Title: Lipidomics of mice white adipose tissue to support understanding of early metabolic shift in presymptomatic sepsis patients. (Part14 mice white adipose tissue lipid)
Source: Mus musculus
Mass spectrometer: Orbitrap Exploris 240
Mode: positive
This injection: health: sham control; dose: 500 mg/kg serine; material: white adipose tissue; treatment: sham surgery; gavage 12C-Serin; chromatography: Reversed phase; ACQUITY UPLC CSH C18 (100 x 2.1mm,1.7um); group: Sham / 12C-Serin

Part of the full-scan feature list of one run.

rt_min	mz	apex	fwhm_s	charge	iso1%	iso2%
13.21	1114.351	9.3e6	5	1	98	110
13.21	203.086	5.5e6	4	-	-	-
13.21	1073.460	4.0e6	3	-	-	-
13.21	1113.334	3.2e6	5	-	-	-
13.21	722.530	3.1e6	3	-	-	-
13.21	1094.237	3.1e6	3	1	90	60
13.21	1073.430	3.0e6	3	-	-	-
13.21	1099.320	2.9e6	3	-	-	-
13.21	723.533	2.4e6	4	-	-	-
13.21	1093.236	2.3e6	4	-	-	-
13.21	799.588	2.0e6	3	-	-	-
13.21	355.070	2.0e6	4	-	-	-
13.21	748.549	1.9e6	6	-	-	-
13.23	359.028	2.4e6	3	-	-	-
13.23	790.583	2.4e6	3	2	51	-
13.23	1234.019	2.3e6	3	1	86	-
13.23	1038.272	2.2e6	4	1	94	-
13.24	1012.267	1.8e6	3	1	82	88
13.25	984.236	1.4e7	4	1	96	93
13.25	1040.300	9.1e6	4	1	100	98
13.25	969.209	2.7e6	5	1	65	-
13.25	967.210	2.4e6	4	-	-	-
13.26	848.272	2.6e7	4	-	-	-
13.26	849.273	2.3e7	4	1	76	39
13.26	664.587	2.2e7	5	1	47	11
13.26	662.572	3.2e6	5	1	42	-
13.26	746.571	2.7e6	4	1	31	-
13.26	1060.255	1.9e6	4	1	63	-
13.26	703.483	1.8e6	4	1	41	-
13.27	636.556	3.5e8	4	1	43	10
13.27	641.511	7.9e7	5	1	43	11
13.27	657.486	2.4e7	5	1	46	16
13.27	1260.034	1.7e7	4	1	89	39
13.27	601.519	9.9e6	4	1	39	10
13.27	619.530	9.1e6	4	1	39	11
13.27	339.289	4.1e6	4	1	25	-
13.28	678.603	1.3e7	5	1	48	11
13.28	692.618	3.2e6	5	1	53	-
13.29	702.567	8.1e6	3	1	52	15
13.29	758.629	2.6e6	3	1	45	-
